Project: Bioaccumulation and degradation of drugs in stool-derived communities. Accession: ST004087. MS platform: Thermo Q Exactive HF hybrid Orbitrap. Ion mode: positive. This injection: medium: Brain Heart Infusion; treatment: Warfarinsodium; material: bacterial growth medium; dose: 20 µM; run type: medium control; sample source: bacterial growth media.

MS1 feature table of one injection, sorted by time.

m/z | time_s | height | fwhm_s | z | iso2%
370.2337 | 41 | 1.2e6 | 7 | - | -
218.9756 | 41 | 7.3e5 | 5 | - | -
97.0400 | 41 | 6.3e5 | 7 | - | -
284.1969 | 41 | 6.3e5 | 3 | - | -
236.9627 | 42 | 4.7e6 | 5 | - | -
207.1857 | 42 | 2.4e6 | 4 | - | -
90.0553 | 42 | 2.3e6 | 22 | - | -
220.9762 | 42 | 1.6e6 | 9 | - | -
176.9507 | 42 | 1.1e6 | 5 | - | -
198.1126 | 42 | 9.8e5 | 9 | - | -
358.2336 | 42 | 8.1e5 | 2 | - | -
96.0448 | 42 | 5.4e5 | 4 | - | -
122.0602 | 42 | 4.5e5 | 6 | - | -
117.0059 | 42 | 2.9e6 | 5 | - | -
204.0867 | 42 | 1.2e6 | 5 | - | -
241.0819 | 42 | 7.0e5 | 3 | - | -
201.9757 | 42 | 5.2e5 | 2 | - | -
191.9779 | 42 | 4.5e5 | 3 | - | -
195.1229 | 42 | 4.0e5 | 3 | - | -
128.5138 | 42 | 2.3e6 | 6 | - | -
199.9752 | 42 | 1.5e6 | 3 | - | -
108.0008 | 42 | 7.2e5 | 4 | - | -
292.0300 | 42 | 6.8e5 | 2 | - | -
228.1577 | 42 | 6.4e5 | 6 | - | -
331.1383 | 42 | 3.5e5 | 2 | - | -
173.1285 | 43 | 3.8e6 | 7 | 1 | -
128.0708 | 43 | 2.3e6 | 7 | - | -
241.1700 | 43 | 1.8e6 | 4 | - | -
213.1023 | 43 | 1.2e6 | 4 | - | -
70.0656 | 43 | 6.2e5 | 4 | - | -
163.0867 | 43 | 5.4e5 | 7 | - | -
122.0966 | 43 | 4.1e6 | 4 | 1 | -
168.0631 | 43 | 2.7e6 | 2 | - | -
201.1235 | 43 | 1.8e6 | 5 | - | -
208.0969 | 43 | 1.4e6 | 4 | - | -
331.9152 | 43 | 1.1e6 | 2 | - | -
236.0951 | 43 | 8.2e5 | 3 | - | -
368.9026 | 43 | 7.6e5 | 2 | - | -
288.1342 | 43 | 6.8e5 | 5 | - | -
301.1758 | 43 | 6.5e5 | 4 | - | -
194.0813 | 43 | 6.5e5 | 3 | - | -
143.0816 | 43 | 6.2e5 | 4 | - | -
222.9719 | 43 | 5.2e5 | 3 | - | -
224.1394 | 43 | 4.8e5 | 6 | - | -
103.9561 | 43 | 3.5e5 | 6 | - | -
132.0657 | 44 | 6.5e5 | 3 | - | -
141.9834 | 44 | 5.9e5 | 11 | - | -
149.0235 | 44 | 4.9e5 | 2 | - | -
114.0552 | 44 | 2.6e6 | 4 | - | -
511.2555 | 44 | 1.2e6 | 6 | - | -
263.9988 | 44 | 1.2e6 | 2 | - | -
309.1557 | 44 | 9.9e5 | 6 | - | -
301.0482 | 44 | 9.6e5 | 4 | - | -
237.1234 | 44 | 7.2e5 | 5 | - | -
227.0113 | 44 | 6.7e5 | 2 | - | -
296.0693 | 44 | 6.1e5 | 3 | - | -
156.0655 | 44 | 3.7e6 | 3 | 1 | -
174.0761 | 44 | 2.1e6 | 3 | - | -
159.1129 | 44 | 1.3e6 | 7 | - | -
147.0917 | 44 | 4.4e5 | 5 | - | -
113.0712 | 44 | 4.4e5 | 4 | - | -
124.0759 | 45 | 3.6e6 | 11 | - | -
342.0747 | 45 | 7.7e5 | 4 | - | -
196.0581 | 45 | 5.5e5 | 2 | - | -
79.2202 | 45 | 4.1e5 | 4 | - | -
184.9856 | 45 | 3.7e6 | 19 | - | -
186.9810 | 45 | 1.7e6 | 17 | - | -
111.0205 | 45 | 9.1e5 | 14 | - | -
358.0566 | 45 | 6.8e5 | 4 | - | -
439.1323 | 45 | 5.1e5 | 2 | - | -
140.9958 | 45 | 4.8e5 | 15 | - | -
305.8995 | 45 | 4.3e5 | 11 | - | -
226.0121 | 45 | 3.8e5 | 8 | - | -
266.1500 | 45 | 3.5e5 | 11 | - | -
480.1590 | 45 | 3.2e5 | 2 | - | -
291.1550 | 46 | 1.2e6 | 8 | - | -
287.8888 | 46 | 8.9e5 | 9 | - | -
247.1077 | 46 | 8.6e5 | 4 | - | -
252.1231 | 46 | 7.6e5 | 7 | - | -
110.5220 | 46 | 5.3e5 | 15 | - | -
345.0790 | 46 | 4.2e5 | 3 | - | -
205.1700 | 46 | 4.7e6 | 5 | 1 | -
227.1542 | 46 | 4.2e6 | 6 | - | -
158.0812 | 46 | 2.0e6 | 5 | - | -
328.9155 | 46 | 1.8e6 | 7 | - | -
97.9691 | 46 | 1.3e6 | 14 | - | -
214.1419 | 46 | 1.2e6 | 6 | - | -
261.1445 | 46 | 8.4e5 | 8 | - | -
130.1591 | 46 | 6.2e5 | 9 | - | -
139.9634 | 46 | 5.1e5 | 12 | - | -
269.1134 | 46 | 5.1e5 | 5 | - | -
252.1343 | 46 | 3.6e5 | 8 | - | -
210.0760 | 46 | 3.2e5 | 6 | - | -
359.2655 | 46 | 3.2e5 | 3 | - | -
138.9954 | 46 | 3.0e6 | 16 | - | -
176.0918 | 46 | 2.3e6 | 3 | - | -
139.9879 | 46 | 1.3e6 | 17 | - | -
317.0302 | 46 | 1.2e6 | 4 | 1 | -
180.1019 | 46 | 9.9e5 | 4 | - | -
235.1078 | 46 | 7.2e5 | 4 | - | -
246.1336 | 46 | 4.9e5 | 6 | - | -
473.1167 | 46 | 4.4e5 | 4 | - | -
227.9955 | 46 | 4.0e5 | 2 | - | -
113.9639 | 47 | 1.9e6 | 23 | - | -
130.0864 | 47 | 1.8e6 | 5 | - | -
200.9957 | 47 | 1.2e6 | 13 | - | -
223.9884 | 47 | 7.2e5 | 23 | - | -
95.0607 | 47 | 6.7e5 | 7 | - | -
89.5071 | 47 | 6.2e5 | 11 | - | -
335.0325 | 47 | 4.5e5 | 6 | - | -
211.1441 | 47 | 4.5e5 | 10 | - | -
283.1653 | 47 | 4.4e5 | 6 | - | -
180.9898 | 47 | 1.9e6 | 14 | 1 | -
257.1496 | 47 | 1.9e6 | 4 | 1 | -
255.1340 | 47 | 1.0e6 | 6 | - | -
291.1342 | 47 | 6.7e5 | 6 | - | -
194.1038 | 47 | 5.9e5 | 5 | - | -
109.0226 | 47 | 4.2e5 | 9 | - | -
169.9773 | 47 | 3.9e5 | 10 | - | -
319.1402 | 47 | 3.3e5 | 6 | - | -
168.1132 | 48 | 1.6e6 | 5 | - | -
197.0921 | 48 | 1.6e6 | 3 | 1 | -
321.0694 | 48 | 1.4e6 | 4 | - | -
441.2709 | 48 | 1.1e6 | 4 | 1 | -
266.1653 | 48 | 1.0e6 | 7 | - | -
280.0432 | 48 | 1.0e6 | 4 | - | -
210.1125 | 48 | 9.1e5 | 5 | - | -
336.1896 | 48 | 9.0e5 | 5 | - | -
493.2658 | 48 | 8.7e5 | 5 | 1 | -
224.0117 | 48 | 8.5e5 | 14 | - | -
238.1073 | 48 | 8.4e5 | 6 | - | -
425.9727 | 48 | 8.2e5 | 5 | - | -
211.1265 | 48 | 7.9e5 | 6 | - | -
234.1337 | 48 | 6.1e5 | 3 | - | -
396.2130 | 48 | 5.8e5 | 4 | - | -
236.0530 | 48 | 3.8e5 | 4 | - | -
178.0863 | 48 | 3.4e5 | 8 | - | -
478.1434 | 48 | 3.4e5 | 3 | - | -
425.2758 | 48 | 3.2e5 | 5 | - | -
60.0450 | 48 | 3.5e6 | 36 | - | -
110.0651 | 48 | 2.6e6 | 3 | - | -
437.1166 | 48 | 1.5e6 | 3 | 1 | -
423.1032 | 48 | 9.6e5 | 4 | - | -
279.1334 | 48 | 5.9e5 | 9 | - | -
327.1551 | 48 | 5.4e5 | 5 | - | -
366.2003 | 48 | 3.6e5 | 7 | - | -
268.1293 | 48 | 3.6e5 | 5 | - | -
200.0853 | 48 | 3.5e5 | 4 | - | -
123.0966 | 48 | 3.4e5 | 3 | - | -
98.5123 | 49 | 3.1e6 | 15 | - | -
344.2181 | 49 | 2.6e6 | 10 | 1 | -
245.1496 | 49 | 1.6e6 | 7 | 1 | -
271.1652 | 49 | 1.3e6 | 8 | - | -
181.9883 | 49 | 7.3e5 | 14 | - | -
175.1190 | 49 | 4.1e5 | 14 | - | -
303.1552 | 49 | 4.0e5 | 7 | - | -
136.0758 | 49 | 3.9e5 | 6 | - | -
97.5147 | 49 | 3.9e5 | 10 | - | -
536.1060 | 49 | 3.4e5 | 4 | - | -
159.9692 | 49 | 1.8e6 | 15 | - | -
464.1282 | 49 | 4.3e5 | 2 | - | -
118.0653 | 49 | 1.7e6 | 16 | - | -
79.0351 | 49 | 1.4e6 | 5 | - | -
113.0348 | 49 | 1.1e6 | 3 | - | -
340.0591 | 49 | 8.8e5 | 5 | - | -
187.1077 | 49 | 6.0e5 | 5 | - | -
255.1704 | 49 | 5.8e5 | 7 | - | -
192.0767 | 49 | 5.6e5 | 6 | - | -
328.1767 | 49 | 5.3e5 | 9 | - | -
153.1023 | 49 | 5.0e5 | 7 | - | -
267.1326 | 49 | 4.6e5 | 6 | - | -
285.1445 | 49 | 4.0e5 | 11 | - | -
439.9838 | 49 | 3.4e5 | 5 | - | -
249.0057 | 49 | 3.4e5 | 3 | - | -
299.0325 | 50 | 1.7e6 | 5 | - | -
192.0690 | 50 | 1.4e6 | 5 | - | -
129.0660 | 50 | 7.4e5 | 5 | - | -
294.0536 | 50 | 6.7e5 | 4 | - | -
132.0656 | 50 | 3.5e5 | 4 | - | -
515.2865 | 50 | 3.4e5 | 5 | - | -
480.1547 | 50 | 9.2e5 | 3 | - | -
305.1131 | 50 | 4.4e5 | 7 | - | -
179.0790 | 50 | 3.7e5 | 4 | - | -
360.0187 | 50 | 3.5e5 | 6 | - | -
197.1108 | 51 | 2.4e6 | 6 | - | -
115.0868 | 51 | 1.8e6 | 5 | - | -
285.0167 | 51 | 1.3e6 | 5 | - | -
152.0707 | 51 | 1.0e6 | 11 | - | -
116.1436 | 51 | 1.5e6 | 13 | - | -
252.1496 | 51 | 1.4e6 | 6 | 1 | -
172.0969 | 51 | 1.4e6 | 9 | - | -
398.0216 | 51 | 1.1e6 | 6 | - | -
326.0432 | 51 | 1.1e6 | 4 | - | -
266.0902 | 51 | 7.5e5 | 4 | - | -
280.0376 | 51 | 7.2e5 | 4 | - | -
288.1917 | 51 | 4.8e5 | 5 | - | -
268.1656 | 51 | 1.3e6 | 7 | - | -
477.2435 | 51 | 1.1e6 | 3 | 1 | -
466.1405 | 51 | 9.6e5 | 5 | 1 | -
509.1809 | 51 | 9.4e5 | 5 | 1 | -
105.0701 | 51 | 8.2e5 | 7 | - | -
369.0857 | 51 | 5.7e5 | 5 | - | -
239.1026 | 51 | 4.1e5 | 4 | - | -
74.5233 | 52 | 9.1e5 | 6 | - | -
74.5247 | 52 | 7.0e5 | 6 | - | -
125.1075 | 52 | 5.2e5 | 8 | - | -
136.0618 | 52 | 4.4e6 | 6 | 1 | -
524.1804 | 52 | 1.2e6 | 4 | 1 | -
245.0956 | 52 | 1.1e6 | 3 | - | -
141.1023 | 52 | 8.6e5 | 5 | - | -
254.1500 | 52 | 7.6e5 | 9 | - | -
337.1396 | 52 | 5.0e5 | 5 | - | -
589.3343 | 52 | 3.3e5 | 9 | - | -
99.0556 | 53 | 3.5e6 | 5 | - | -
323.0801 | 53 | 1.8e6 | 6 | 1 | 15
328.0591 | 53 | 1.2e6 | 6 | - | -
177.1386 | 53 | 1.1e6 | 8 | - | -
209.1285 | 53 | 7.5e5 | 5 | - | -
481.1386 | 53 | 7.5e5 | 3 | - | -
103.1314 | 53 | 7.4e5 | 26 | - | -
113.1076 | 53 | 6.3e5 | 5 | - | -
471.2645 | 53 | 5.5e5 | 3 | - | -
324.0932 | 53 | 4.1e5 | 3 | - | -
751.3061 | 53 | 3.3e5 | 2 | - | -
153.1386 | 53 | 3.3e5 | 9 | - | -
170.0812 | 53 | 1.9e6 | 6 | 1 | -
257.1648 | 53 | 1.5e6 | 7 | - | -
455.2614 | 53 | 1.0e6 | 4 | 1 | -
233.1033 | 53 | 8.8e5 | 4 | - | -
539.2393 | 53 | 7.3e5 | 3 | - | -
223.1806 | 53 | 6.2e5 | 8 | - | -
141.0659 | 53 | 4.1e5 | 6 | - | -
305.1609 | 53 | 3.3e5 | 6 | - | -
243.1485 | 53 | 3.6e6 | 8 | - | -
379.1063 | 53 | 7.9e5 | 4 | - | -
274.1185 | 53 | 7.4e5 | 4 | - | -
127.0503 | 53 | 7.3e5 | 5 | - | -
469.2775 | 53 | 7.2e5 | 4 | - | -
539.1798 | 53 | 5.6e5 | 4 | - | -
491.2588 | 53 | 5.2e5 | 6 | - | -
179.0451 | 53 | 3.9e5 | 3 | - | -
467.2867 | 53 | 3.5e5 | 7 | - | -
114.0552 | 54 | 3.7e6 | 6 | 1 | -
183.0951 | 54 | 2.9e6 | 5 | - | -
338.0798 | 54 | 2.6e6 | 5 | 1 | -
470.2614 | 54 | 1.6e6 | 4 | - | -
538.1959 | 54 | 5.6e5 | 4 | - | -
284.1006 | 54 | 5.6e5 | 6 | - | -
171.0764 | 54 | 4.8e5 | 5 | - | -
375.0673 | 54 | 4.1e5 | 4 | - | -
485.2600 | 54 | 3.4e5 | 3 | - | -
224.1030 | 54 | 3.2e5 | 4 | - | -
261.1269 | 54 | 4.1e6 | 10 | 1 | 23
131.0816 | 54 | 2.2e6 | 5 | - | -
238.1338 | 54 | 1.6e6 | 7 | - | -
266.0515 | 54 | 4.2e5 | 5 | - | -
216.0768 | 54 | 4.0e5 | 5 | - | -
214.1266 | 55 | 6.3e5 | 10 | - | -
209.1180 | 55 | 5.1e5 | 4 | - | -
487.2585 | 55 | 4.7e5 | 8 | - | -
61.0402 | 55 | 4.8e6 | 5 | - | -
210.1143 | 55 | 1.5e6 | 4 | - | -
249.1346 | 55 | 1.0e6 | 7 | - | -
238.1186 | 55 | 9.5e5 | 6 | - | -
215.0698 | 55 | 7.9e5 | 4 | - | -
193.0878 | 55 | 4.5e5 | 4 | - | -
205.0902 | 55 | 4.0e5 | 7 | - | -
160.9644 | 55 | 3.3e5 | 5 | - | -
282.1197 | 55 | 1.8e6 | 6 | 1 | -
201.9910 | 55 | 1.1e6 | 4 | - | -
383.1015 | 55 | 3.6e5 | 6 | - | -
199.0869 | 56 | 7.8e5 | 4 | - | -
337.0957 | 56 | 4.8e5 | 5 | - | -
153.0639 | 56 | 3.3e5 | 4 | - | -
204.0867 | 56 | 3.6e6 | 6 | - | -
116.0708 | 56 | 3.2e6 | 7 | 1 | -
342.0748 | 56 | 8.2e5 | 5 | - | -
192.0879 | 56 | 8.1e5 | 5 | - | -
163.0866 | 56 | 7.3e5 | 8 | - | -
175.1230 | 56 | 5.7e5 | 5 | - | -
516.1638 | 56 | 4.9e5 | 3 | - | -
485.2763 | 56 | 4.8e5 | 6 | - | -
285.0168 | 57 | 7.7e5 | 3 | - | -
483.2425 | 57 | 5.9e5 | 2 | - | -
280.0379 | 57 | 3.9e5 | 7 | - | -
144.0809 | 57 | 3.9e5 | 15 | - | -
202.1074 | 57 | 8.7e5 | 4 | - | -
258.0739 | 57 | 5.6e5 | 4 | - | -
168.0655 | 57 | 4.8e5 | 7 | - | -
493.1479 | 57 | 4.5e5 | 3 | - | -
313.1759 | 57 | 3.2e5 | 8 | - | -
129.0660 | 57 | 8.0e5 | 8 | - | -
164.0705 | 57 | 5.1e5 | 5 | - | -
204.1231 | 58 | 3.6e6 | 6 | - | -
182.0812 | 58 | 3.0e6 | 8 | 1 | -
226.0685 | 58 | 1.9e6 | 6 | 1 | -
315.0637 | 58 | 1.4e6 | 4 | - | -
515.1801 | 58 | 9.4e5 | 4 | - | -
223.1441 | 58 | 6.3e5 | 6 | - | -
265.1177 | 58 | 5.1e5 | 12 | - | -
162.0761 | 58 | 5.0e5 | 4 | - | -
294.1182 | 58 | 2.7e6 | 8 | 1 | -
283.1087 | 58 | 6.2e5 | 12 | - | -
85.0400 | 59 | 1.2e6 | 6 | - | -
414.0958 | 59 | 9.3e5 | 5 | - | -
151.0424 | 59 | 8.2e5 | 3 | - | -
133.0318 | 59 | 7.6e5 | 3 | - | -
287.2077 | 59 | 7.5e5 | 11 | - | -
100.0396 | 59 | 5.7e5 | 4 | - | -
356.2181 | 59 | 3.9e6 | 6 | - | -
213.9797 | 59 | 3.4e6 | 6 | - | -
197.1285 | 59 | 2.7e6 | 11 | - | -
190.1074 | 59 | 2.6e6 | 6 | 1 | -
169.0794 | 59 | 2.3e6 | 6 | - | -
433.2422 | 59 | 2.2e6 | 11 | 1 | -
280.1059 | 59 | 1.7e6 | 10 | - | -
209.1649 | 59 | 1.6e6 | 13 | - | -
265.0005 | 59 | 1.5e6 | 2 | - | -
300.1919 | 59 | 1.3e6 | 6 | 1 | -
158.1176 | 59 | 1.0e6 | 28 | - | -
505.2749 | 59 | 9.1e5 | 8 | 1 | -
249.1234 | 59 | 8.7e5 | 8 | - | -
144.1019 | 59 | 8.0e5 | 9 | - | -
269.1495 | 59 | 7.4e5 | 9 | - | -
60.5368 | 59 | 7.2e5 | 10 | - | -
373.2447 | 59 | 5.4e5 | 6 | - | -
154.1590 | 59 | 5.4e5 | 10 | - | -
345.0381 | 59 | 5.3e5 | 5 | - | -
273.0169 | 59 | 5.3e5 | 5 | - | -
60.5378 | 59 | 5.0e5 | 10 | - | -
205.1265 | 59 | 4.5e5 | 8 | - | -
306.0271 | 59 | 4.1e5 | 3 | - | -
144.1384 | 59 | 3.7e5 | 16 | - | -
156.1020 | 59 | 3.5e5 | 12 | - | -
224.1182 | 59 | 1.0e6 | 7 | - | -
265.1911 | 59 | 9.9e5 | 6 | - | -
483.2929 | 59 | 6.1e5 | 6 | - | -
200.1394 | 59 | 5.3e5 | 8 | - | -
233.0591 | 59 | 5.0e5 | 5 | - | -
107.0606 | 59 | 4.9e5 | 6 | - | -
449.2163 | 59 | 4.6e5 | 12 | - | -
250.9671 | 59 | 4.5e5 | 5 | - | -
268.1180 | 59 | 4.3e5 | 7 | - | -
270.0949 | 59 | 4.0e5 | 12 | - | -
451.2553 | 59 | 3.7e5 | 7 | - | -
129.1024 | 60 | 2.1e6 | 5 | - | -
154.9903 | 60 | 1.9e6 | 22 | - | -
398.0646 | 60 | 1.7e6 | 5 | 1 | -
200.0918 | 60 | 1.2e6 | 9 | - | -
205.0642 | 60 | 1.1e6 | 8 | - | -
371.0537 | 60 | 7.9e5 | 4 | - | -
231.9903 | 60 | 7.7e5 | 6 | - | -
144.0656 | 60 | 6.6e5 | 12 | - | -
173.0922 | 60 | 6.5e5 | 5 | - | -
456.3184 | 60 | 5.7e5 | 6 | - | -
378.2008 | 60 | 5.2e5 | 8 | - | -
470.1699 | 60 | 4.5e5 | 4 | - | -
164.0741 | 60 | 4.1e5 | 5 | - | -
362.1924 | 60 | 3.4e5 | 9 | - | -
260.1115 | 60 | 3.3e5 | 7 | - | -
357.2219 | 60 | 6.2e5 | 7 | - | -
413.1118 | 60 | 5.7e5 | 4 | - | -
455.1227 | 60 | 5.1e5 | 7 | - | -
291.9935 | 61 | 6.9e5 | 5 | - | -
257.1497 | 61 | 2.3e6 | 11 | 1 | -
357.0380 | 61 | 2.2e6 | 5 | 1 | -
231.1340 | 61 | 1.9e6 | 7 | - | -
352.1845 | 61 | 1.6e6 | 8 | 1 | -
259.1077 | 61 | 1.2e6 | 7 | - | -
386.0646 | 61 | 9.0e5 | 5 | - | -
212.1282 | 61 | 8.0e5 | 8 | - | -
257.0066 | 61 | 7.0e5 | 6 | - | -
174.0761 | 61 | 6.4e5 | 8 | - | -
243.1128 | 61 | 4.9e5 | 7 | - | -
277.1184 | 61 | 1.6e6 | 5 | 1 | -
184.0969 | 61 | 1.2e6 | 5 | - | -
298.1163 | 61 | 1.2e6 | 7 | - | -
345.1658 | 61 | 1.1e6 | 7 | 1 | -
372.0645 | 61 | 4.4e5 | 4 | - | -
183.0766 | 62 | 3.2e5 | 6 | - | -
140.0707 | 62 | 2.4e6 | 16 | - | -
146.1176 | 62 | 2.2e6 | 5 | - | -
188.0918 | 62 | 7.4e5 | 4 | - | -
274.1763 | 62 | 6.9e5 | 10 | - | -
465.1069 | 62 | 5.7e5 | 3 | - | -
202.1226 | 62 | 5.3e5 | 63 | - | -
241.1183 | 62 | 4.7e5 | 7 | - | -
368.1584 | 62 | 4.4e5 | 7 | - | -
205.0973 | 62 | 4.3e5 | 5 | - | -
197.0923 | 63 | 3.1e6 | 6 | 1 | -
245.1497 | 63 | 2.4e6 | 9 | 1 | -
139.0503 | 63 | 1.3e6 | 4 | - | -
217.1183 | 63 | 7.6e5 | 6 | - | -
228.0868 | 63 | 7.3e5 | 5 | - | -
158.1289 | 63 | 5.7e5 | 8 | - | -
223.1077 | 63 | 5.6e5 | 7 | - | -
154.0499 | 63 | 4.4e5 | 6 | - | -
197.0380 | 63 | 4.4e5 | 5 | - | -
127.0868 | 63 | 4.4e5 | 7 | - | -
277.0855 | 63 | 3.4e5 | 7 | - | -
